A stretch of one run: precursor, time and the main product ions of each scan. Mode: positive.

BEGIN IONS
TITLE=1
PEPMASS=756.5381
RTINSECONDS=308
125.0985 999
149.0972 665
153.0925 812
167.1078 719
185.1187 489
657.4620 687
658.4434 430
675.4468 741
689.4593 577
756.5288 980
END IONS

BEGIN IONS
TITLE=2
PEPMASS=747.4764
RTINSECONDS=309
237.1141 93
443.2742 44
469.2954 36
671.4388 174
672.4492 42
683.4200 57
715.3301 40
715.4374 999
716.4489 362
717.4556 101
END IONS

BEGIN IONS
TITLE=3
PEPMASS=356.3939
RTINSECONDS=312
134.1058 49
135.0503 78
160.0747 45
161.0849 98
189.0816 87
189.1760 82
287.0767 33
312.1753 58
338.3840 165
356.3912 999
END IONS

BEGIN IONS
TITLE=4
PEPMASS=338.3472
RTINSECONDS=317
83.0875 468
93.0715 410
95.0861 349
97.1024 418
109.1028 334
114.0924 324
121.1025 303
135.1179 596
303.3037 663
321.3163 999
END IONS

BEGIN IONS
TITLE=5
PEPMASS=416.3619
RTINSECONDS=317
79.0223 999
83.0866 117
97.1030 106
135.1163 91
170.1529 62
233.2314 50
303.3038 58
321.3143 177
338.3421 553
339.3450 88
END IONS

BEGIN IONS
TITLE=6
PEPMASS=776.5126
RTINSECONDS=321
251.1260 231
252.1267 53
483.3027 65
743.3550 38
743.4664 999
744.3688 46
744.4741 616
745.4786 224
746.4962 76
END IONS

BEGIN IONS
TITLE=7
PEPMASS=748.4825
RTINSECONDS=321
237.1098 311
671.4444 278
697.4341 349
703.4744 880
704.4761 370
715.4370 332
715.4821 270
716.4772 215
729.4500 999
730.4615 611
END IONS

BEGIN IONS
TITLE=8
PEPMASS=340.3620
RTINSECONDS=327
88.0742 999
228.2341 145
270.3073 101
284.2901 131
297.2812 173
END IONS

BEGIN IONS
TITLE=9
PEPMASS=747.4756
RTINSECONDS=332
237.1084 350
475.3000 102
501.3169 224
502.3209 82
671.4481 75
697.4267 119
703.4763 999
704.4749 407
706.4960 96
715.4384 270
END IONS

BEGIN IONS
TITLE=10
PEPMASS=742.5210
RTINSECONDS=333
125.0964 658
153.0896 655
171.1006 266
177.1280 216
251.1647 379
367.2498 279
479.3374 390
675.4462 839
693.4549 999
694.4595 247
END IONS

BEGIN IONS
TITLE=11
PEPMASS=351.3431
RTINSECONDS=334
91.0531 214
99.0551 226
119.0894 253
158.9754 238
190.9319 178
197.1651 204
282.3193 156
287.8784 144
296.3291 999
334.0561 179
END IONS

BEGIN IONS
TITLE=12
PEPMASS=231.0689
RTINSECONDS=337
131.0444 85
132.0181 40
132.0580 80
138.0306 105
148.0147 118
160.0525 227
176.0121 168
194.0193 75
216.0410 999
217.0450 192
END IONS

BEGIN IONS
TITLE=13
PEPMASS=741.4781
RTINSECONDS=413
383.1381 360
439.1996 360
495.2643 879
496.2691 168
551.3269 414
552.3321 179
607.3879 668
608.3919 193
663.4504 999
664.4542 313
END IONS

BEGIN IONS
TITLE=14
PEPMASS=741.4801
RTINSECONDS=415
327.0742 187
383.1411 301
439.2065 365
440.2048 177
495.2638 574
496.2729 231
551.3249 380
552.3318 240
607.3922 692
663.4571 999
END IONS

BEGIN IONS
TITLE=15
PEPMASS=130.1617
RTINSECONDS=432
129.8144 89
130.0598 205
130.1602 999
END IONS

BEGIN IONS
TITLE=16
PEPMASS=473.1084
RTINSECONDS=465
72.0835 77
81.0714 61
90.9766 51
116.0541 693
126.9291 49
128.1452 116
172.1161 999
174.1202 203
288.0397 235
473.1025 965
END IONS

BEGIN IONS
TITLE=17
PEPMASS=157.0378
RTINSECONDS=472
74.9369 56
79.0223 999
80.0264 38
86.0043 35
86.9941 69
95.0095 306
96.0000 57
99.0051 37
104.0168 154
116.0056 122
END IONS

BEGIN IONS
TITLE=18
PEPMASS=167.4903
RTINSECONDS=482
90.9499 263
92.9969 619
100.0037 999
100.9916 343
101.9974 280
108.0192 444
109.0077 323
110.0075 688
138.0180 274
139.9932 279
END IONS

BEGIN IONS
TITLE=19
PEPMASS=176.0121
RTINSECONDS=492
76.9969 117
77.9928 76
86.0059 254
86.9955 216
95.0103 999
95.9964 122
104.0149 571
105.0129 99
106.9995 54
116.0051 160
END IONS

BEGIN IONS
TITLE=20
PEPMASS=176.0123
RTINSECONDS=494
76.9989 105
77.9909 97
86.0059 191
86.9932 132
95.0094 999
96.0040 90
104.0150 483
116.0071 186
125.0101 195
146.0084 96
END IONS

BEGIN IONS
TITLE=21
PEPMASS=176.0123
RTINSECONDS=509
77.9928 58
81.9940 51
86.0066 357
86.9954 236
95.0106 999
95.9964 113
104.0144 460
116.0068 367
118.0020 61
146.0083 193
END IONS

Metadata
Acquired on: Maxis II HD Bruker q-TOF
Study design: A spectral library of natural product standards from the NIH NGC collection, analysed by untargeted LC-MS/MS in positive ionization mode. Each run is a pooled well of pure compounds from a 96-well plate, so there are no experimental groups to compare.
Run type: standard
Material: 4-methoxy-7-methylfuro[3,2-g]chromen-5-one
Data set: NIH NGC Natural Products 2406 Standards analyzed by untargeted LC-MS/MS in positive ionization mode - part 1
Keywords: Natural Products, NIH, Standards, Spectral libraries, Pure compounds
